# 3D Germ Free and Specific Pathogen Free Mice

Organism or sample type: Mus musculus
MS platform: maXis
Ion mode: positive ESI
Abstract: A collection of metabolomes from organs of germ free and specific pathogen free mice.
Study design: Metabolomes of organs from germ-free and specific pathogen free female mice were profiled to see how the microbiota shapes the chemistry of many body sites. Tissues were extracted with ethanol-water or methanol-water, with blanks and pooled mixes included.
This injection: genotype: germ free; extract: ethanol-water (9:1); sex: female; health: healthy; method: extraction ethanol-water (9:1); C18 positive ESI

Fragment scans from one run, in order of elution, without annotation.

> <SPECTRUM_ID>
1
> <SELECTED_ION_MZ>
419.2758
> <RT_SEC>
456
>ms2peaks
419.2732 (I=999)
321.1418 (I=220)
297.2999 (I=159)
246.0829 (I=143)
287.3422 (I=141)
259.0818 (I=130)
293.1335 (I=124)
204.0257 (I=122)
142.0611 (I=120)
333.1644 (I=120)
149.0268 (I=118)
175.0841 (I=116)
185.0943 (I=114)
129.0608 (I=112)

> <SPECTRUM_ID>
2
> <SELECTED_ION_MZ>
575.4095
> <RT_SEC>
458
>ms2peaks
575.4100 (I=999)
293.1679 (I=173)
261.1209 (I=124)
315.2735 (I=99)
428.2600 (I=97)
313.2156 (I=95)
233.9353 (I=94)
209.1082 (I=92)
301.1479 (I=92)
313.1769 (I=91)
133.1116 (I=88)
573.3950 (I=88)
182.0806 (I=87)
115.0839 (I=82)

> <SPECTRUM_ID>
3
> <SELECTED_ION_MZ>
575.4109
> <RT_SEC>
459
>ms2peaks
575.4113 (I=999)
405.2135 (I=123)
105.0397 (I=118)
573.4002 (I=118)
485.2623 (I=88)
163.0800 (I=80)
225.1118 (I=80)
380.9422 (I=79)
292.1639 (I=78)
176.1034 (I=75)
241.1437 (I=75)
139.0283 (I=74)
481.3423 (I=74)
573.3367 (I=74)

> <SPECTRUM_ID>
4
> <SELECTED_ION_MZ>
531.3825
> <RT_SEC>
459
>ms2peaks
531.3843 (I=999)
143.0239 (I=205)
261.1111 (I=131)
529.3506 (I=123)
148.9346 (I=117)
332.1419 (I=102)
330.6619 (I=99)
293.1705 (I=92)
417.1922 (I=92)
492.3336 (I=92)
326.8738 (I=88)
299.0641 (I=81)
119.0950 (I=79)
192.9950 (I=79)

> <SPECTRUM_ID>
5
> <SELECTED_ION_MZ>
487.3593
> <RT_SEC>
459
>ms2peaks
487.3555 (I=999)
485.3427 (I=156)
180.9075 (I=120)
216.0519 (I=120)
241.0542 (I=102)
345.2306 (I=102)
413.2065 (I=102)
335.2102 (I=100)
425.0365 (I=99)
371.1555 (I=95)
334.2029 (I=89)
122.0370 (I=87)
201.1596 (I=87)
264.1165 (I=84)

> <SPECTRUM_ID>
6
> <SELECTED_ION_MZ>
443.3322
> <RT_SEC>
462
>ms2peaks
443.3345 (I=999)
234.1183 (I=112)
441.3047 (I=107)
149.1413 (I=105)
241.1630 (I=103)
201.1659 (I=97)
123.0882 (I=96)
165.0890 (I=96)
400.2393 (I=94)
209.1358 (I=93)
389.9349 (I=90)
375.1305 (I=86)
340.1792 (I=84)
121.1037 (I=83)

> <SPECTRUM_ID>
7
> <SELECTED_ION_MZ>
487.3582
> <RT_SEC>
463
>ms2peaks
487.3585 (I=999)
95.0916 (I=138)
140.0735 (I=116)
118.0995 (I=93)
93.0636 (I=87)
119.1126 (I=87)
192.8436 (I=85)
361.3298 (I=81)
371.1520 (I=80)
311.1894 (I=75)
148.9955 (I=74)
193.1667 (I=72)
484.3835 (I=71)
309.9248 (I=69)

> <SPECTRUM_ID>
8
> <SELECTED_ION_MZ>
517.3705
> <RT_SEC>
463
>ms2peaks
517.3683 (I=999)
143.0217 (I=178)
291.2274 (I=109)
389.2432 (I=107)
372.2443 (I=93)
177.1354 (I=91)
332.2115 (I=89)
105.0807 (I=83)
162.1450 (I=83)
197.1152 (I=83)
302.1770 (I=81)
314.2018 (I=79)
207.1040 (I=72)
447.2987 (I=72)

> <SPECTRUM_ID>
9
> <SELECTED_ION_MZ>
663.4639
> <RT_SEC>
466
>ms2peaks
663.4655 (I=999)
295.1895 (I=47)
366.3002 (I=45)
147.1284 (I=24)
171.1094 (I=24)
383.2226 (I=24)
584.1072 (I=23)
177.1050 (I=22)
184.0809 (I=22)
412.2100 (I=22)
487.1526 (I=21)
389.3224 (I=20)
656.8394 (I=20)
321.2849 (I=19)

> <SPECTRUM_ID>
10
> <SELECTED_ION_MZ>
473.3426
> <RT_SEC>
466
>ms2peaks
473.3432 (I=999)
84.0565 (I=97)
177.0997 (I=81)
164.0846 (I=79)
410.7986 (I=79)
420.4436 (I=79)
381.1953 (I=73)
153.0972 (I=72)
215.0893 (I=70)
405.1735 (I=70)
89.0655 (I=68)
261.1085 (I=68)
195.7696 (I=67)
379.2185 (I=67)

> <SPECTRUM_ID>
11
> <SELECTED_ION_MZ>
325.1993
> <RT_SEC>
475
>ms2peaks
186.2247 (I=999)
325.1986 (I=580)
184.2088 (I=345)
95.0936 (I=200)
269.1339 (I=159)
145.1028 (I=153)
278.1577 (I=150)
281.1761 (I=147)
70.0475 (I=141)
225.1302 (I=141)
255.1205 (I=139)
165.0944 (I=136)
187.2291 (I=127)
188.1167 (I=106)

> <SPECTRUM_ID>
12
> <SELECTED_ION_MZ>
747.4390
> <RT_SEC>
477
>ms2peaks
445.2312 (I=999)
446.2322 (I=286)
445.2989 (I=133)
389.1717 (I=111)
397.2373 (I=91)
447.2346 (I=87)
325.2023 (I=80)
462.2777 (I=75)
355.2840 (I=70)
376.2451 (I=67)
315.0922 (I=66)
176.0322 (I=57)
605.5357 (I=53)
443.2862 (I=50)
